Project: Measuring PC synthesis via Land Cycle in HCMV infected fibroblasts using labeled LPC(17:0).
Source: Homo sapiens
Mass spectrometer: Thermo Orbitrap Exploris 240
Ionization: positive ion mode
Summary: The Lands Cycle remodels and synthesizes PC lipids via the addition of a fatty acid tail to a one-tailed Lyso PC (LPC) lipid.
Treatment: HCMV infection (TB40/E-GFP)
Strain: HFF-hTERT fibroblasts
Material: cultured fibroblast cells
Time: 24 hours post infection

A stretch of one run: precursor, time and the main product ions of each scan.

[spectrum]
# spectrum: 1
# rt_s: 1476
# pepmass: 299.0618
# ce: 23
167.1988|3994
202.0778|10000
203.0819|4509
296.1599|4385

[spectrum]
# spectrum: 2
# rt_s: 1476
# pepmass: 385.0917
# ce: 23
73.0237|1437
95.9246|1335
202.0779|5249
203.1112|1860
240.1994|1454
278.2394|1548
308.3020|1595
331.7682|1399
385.0918|10000

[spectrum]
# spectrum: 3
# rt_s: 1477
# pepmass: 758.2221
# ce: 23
147.1022|597
149.0450|840
167.0557|1530
202.0784|2015
203.0820|541
221.0850|1438
225.0427|1227
239.0947|2729
281.0510|3779
295.1042|1244
299.0614|10000
341.0181|882
355.0704|3926
355.4134|501
359.0285|4680
415.0369|4580
429.0888|6787
475.0037|942
503.1071|6118
551.5229|652
565.4938|571
675.7985|544
758.2255|847

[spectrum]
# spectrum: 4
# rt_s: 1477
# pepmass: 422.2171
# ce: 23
147.1197|1707
169.8875|1821
202.0776|10000
203.0849|2074
218.8569|1639

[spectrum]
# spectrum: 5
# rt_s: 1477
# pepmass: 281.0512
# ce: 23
74.0257|2169
87.9264|2472
143.0540|2218
146.9187|2103
202.0778|10000
231.1160|2415
278.0153|2155
281.0510|6343

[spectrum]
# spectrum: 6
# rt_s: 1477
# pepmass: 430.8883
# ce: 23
59.9189|1418
93.9841|1538
114.0737|2056
202.0778|10000
208.9314|1582
274.1768|1589
320.0677|1538
360.0308|1942
361.0258|4937
410.1490|1702

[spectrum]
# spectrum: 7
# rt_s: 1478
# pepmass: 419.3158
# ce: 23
65.9836|1830
129.0477|1866
141.1750|1837
202.0775|10000

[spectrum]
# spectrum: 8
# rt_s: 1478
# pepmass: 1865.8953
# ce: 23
156.5107|3789
202.0780|10000
293.1355|3176
364.7530|3298
392.6896|3030
441.4129|3081
543.5118|3286
659.0829|3096
738.4928|2896
755.1873|3438
780.0853|3401
1012.4355|3225
1191.2188|3152

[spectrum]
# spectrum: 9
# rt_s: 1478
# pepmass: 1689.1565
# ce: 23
164.6676|2783
202.0777|10000
253.2551|2477
479.5593|3091
651.9204|2422
684.7606|2666
784.5940|2467
802.0432|2402
971.8975|2291
1442.9275|2822
1567.3597|3098

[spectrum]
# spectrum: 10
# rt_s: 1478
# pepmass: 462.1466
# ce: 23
76.0014|2483
202.0781|10000
207.2374|2595
336.9346|3147

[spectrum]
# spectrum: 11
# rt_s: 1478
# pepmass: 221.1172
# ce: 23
80.0139|704
90.9768|2893
148.8691|837
202.0778|2549
221.1171|10000

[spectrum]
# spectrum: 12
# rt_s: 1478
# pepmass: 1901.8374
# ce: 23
184.7170|2490
201.2412|2469
202.0782|10000
281.5326|2310
1001.3282|2798
1810.6191|2644

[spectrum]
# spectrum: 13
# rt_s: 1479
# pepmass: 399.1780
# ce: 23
123.9312|240
129.1161|221
202.0773|652
222.2805|230
330.8696|224
399.1776|10000

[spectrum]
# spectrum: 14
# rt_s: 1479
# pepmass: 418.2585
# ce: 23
78.8911|1456
104.1294|1508
108.1009|1573
184.8437|1428
202.0778|10000
218.8412|1638
324.9037|1500

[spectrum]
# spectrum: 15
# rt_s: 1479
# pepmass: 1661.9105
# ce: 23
181.8599|1721
192.8931|1681
200.5419|2064
202.0777|10000
225.7447|2048
284.5290|2010
322.2505|1915
335.6343|2069
371.3717|1980
653.7864|1888
1381.1940|2089
1560.4316|2036

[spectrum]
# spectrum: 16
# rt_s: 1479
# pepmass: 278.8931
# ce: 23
109.9618|2327
202.0772|10000

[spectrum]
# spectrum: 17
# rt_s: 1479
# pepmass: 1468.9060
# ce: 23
198.1602|1882
202.0778|10000
338.1156|1942
597.4482|1958
661.4053|2111
1000.4655|2148

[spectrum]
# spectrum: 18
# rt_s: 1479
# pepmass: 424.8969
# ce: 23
63.8900|2155
77.1073|1975
102.9916|1884
202.0778|10000
354.1391|1932
356.8487|2600

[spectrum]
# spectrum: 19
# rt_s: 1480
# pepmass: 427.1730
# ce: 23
60.0796|1854
202.0780|10000
418.9503|1956
427.1730|7236

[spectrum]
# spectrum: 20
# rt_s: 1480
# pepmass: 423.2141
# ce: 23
56.0600|671
102.0568|699
183.7846|689
202.0779|3276
254.1002|812
384.1212|738
423.2144|10000

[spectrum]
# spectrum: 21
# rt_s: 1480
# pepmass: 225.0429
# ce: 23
138.9128|2000
145.8734|1945
182.2358|2396
202.0777|10000
203.0817|2690
225.0428|7290

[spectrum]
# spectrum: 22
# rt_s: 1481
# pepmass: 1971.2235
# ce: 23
163.4038|2489
168.0182|2158
180.5057|3027
202.0780|10000
222.2845|2421
232.5403|2391
314.9525|2354
349.1234|2338
504.4381|2465
612.9727|2445
1119.6670|2471

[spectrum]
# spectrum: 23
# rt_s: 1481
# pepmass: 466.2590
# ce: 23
123.8874|1615
202.0777|10000
222.1054|1896
239.2418|1642

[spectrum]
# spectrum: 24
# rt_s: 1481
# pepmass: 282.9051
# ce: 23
59.8683|2542
60.1965|3511
74.2324|2573
98.3848|3049
142.1550|2578
202.0778|10000
233.3624|2344

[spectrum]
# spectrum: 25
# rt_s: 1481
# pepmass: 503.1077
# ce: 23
149.0450|3950
202.0777|10000
239.0944|2461
281.0508|2771
299.0622|7910
359.0290|3132
415.0359|8325
482.8138|2128
503.1116|3394

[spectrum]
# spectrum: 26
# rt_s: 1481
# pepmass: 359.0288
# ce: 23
89.0147|2502
100.0708|2063
100.9378|2301
111.8880|2450
128.1630|1917
202.0777|10000
247.9875|2346
289.0543|2089
343.8614|2046
355.0929|2107

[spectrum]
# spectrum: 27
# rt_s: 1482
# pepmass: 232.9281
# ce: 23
58.9462|2240
202.0777|10000

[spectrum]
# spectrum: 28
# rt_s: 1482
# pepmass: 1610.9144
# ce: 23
151.6452|1887
202.0775|10000
227.2723|2112
373.5206|1924
481.6956|1775
490.2064|2076
516.7807|2148
1276.9362|2032
1344.8568|2036
1373.3523|2323
1525.4755|2064

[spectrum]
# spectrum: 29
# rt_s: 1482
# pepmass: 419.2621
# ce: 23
59.9003|2212
84.9017|1807
86.0069|1949
134.1431|1670
156.8943|1938
179.0824|1824
202.0777|10000
336.7260|2352
417.3495|2037

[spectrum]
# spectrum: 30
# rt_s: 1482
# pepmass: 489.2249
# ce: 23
73.9958|748
88.8967|805
196.7650|759
202.0771|4177
325.7538|914
347.9388|700
489.2253|10000

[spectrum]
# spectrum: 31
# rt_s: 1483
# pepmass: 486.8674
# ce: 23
63.9598|1835
71.0478|2052
94.9346|1869
139.1499|1907
202.0774|10000
277.2713|2404
310.3549|2164

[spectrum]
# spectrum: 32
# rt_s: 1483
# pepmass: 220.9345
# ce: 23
68.0890|1805
90.9766|10000
102.1044|1920
134.9465|2068
202.0777|6689

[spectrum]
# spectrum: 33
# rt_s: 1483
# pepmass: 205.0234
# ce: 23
94.1308|1270
108.8435|1221
109.9535|1184
196.7769|1195
202.0774|7488
205.0232|10000

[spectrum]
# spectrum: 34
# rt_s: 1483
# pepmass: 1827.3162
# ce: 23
202.0780|10000
232.3790|2242
380.2583|2295
691.4688|3152
719.4825|2593
1200.1425|2737
1262.5811|2871

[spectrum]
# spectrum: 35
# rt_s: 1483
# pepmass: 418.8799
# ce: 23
202.0772|10000
266.7461|2125
269.0861|1930
305.3108|2617
350.8927|2764

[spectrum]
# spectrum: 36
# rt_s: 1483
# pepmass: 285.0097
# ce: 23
62.9964|1734
102.0963|1774
202.0779|10000
213.0704|1866

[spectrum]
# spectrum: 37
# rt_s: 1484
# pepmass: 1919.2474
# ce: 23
202.0777|10000
387.3075|2717
446.3592|2585
492.6368|2747
500.8583|3115
755.0168|3005
777.7241|2654
989.6179|2781
1532.2788|3025

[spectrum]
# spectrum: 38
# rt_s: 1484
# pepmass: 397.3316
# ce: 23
103.8492|2751
127.1118|3113
202.0778|10000
333.9441|2566
397.3313|9028

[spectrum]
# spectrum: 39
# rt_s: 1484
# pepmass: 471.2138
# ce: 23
59.9047|2200
62.0846|1938
62.9029|2012
105.9925|2321
146.1697|2151
202.0777|9443
471.2137|10000

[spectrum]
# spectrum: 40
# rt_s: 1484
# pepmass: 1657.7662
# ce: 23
152.0367|2341
176.6911|2010
202.0776|10000
286.4171|2158
305.6344|2167
531.0176|2375
795.0591|2418
1596.7399|2170
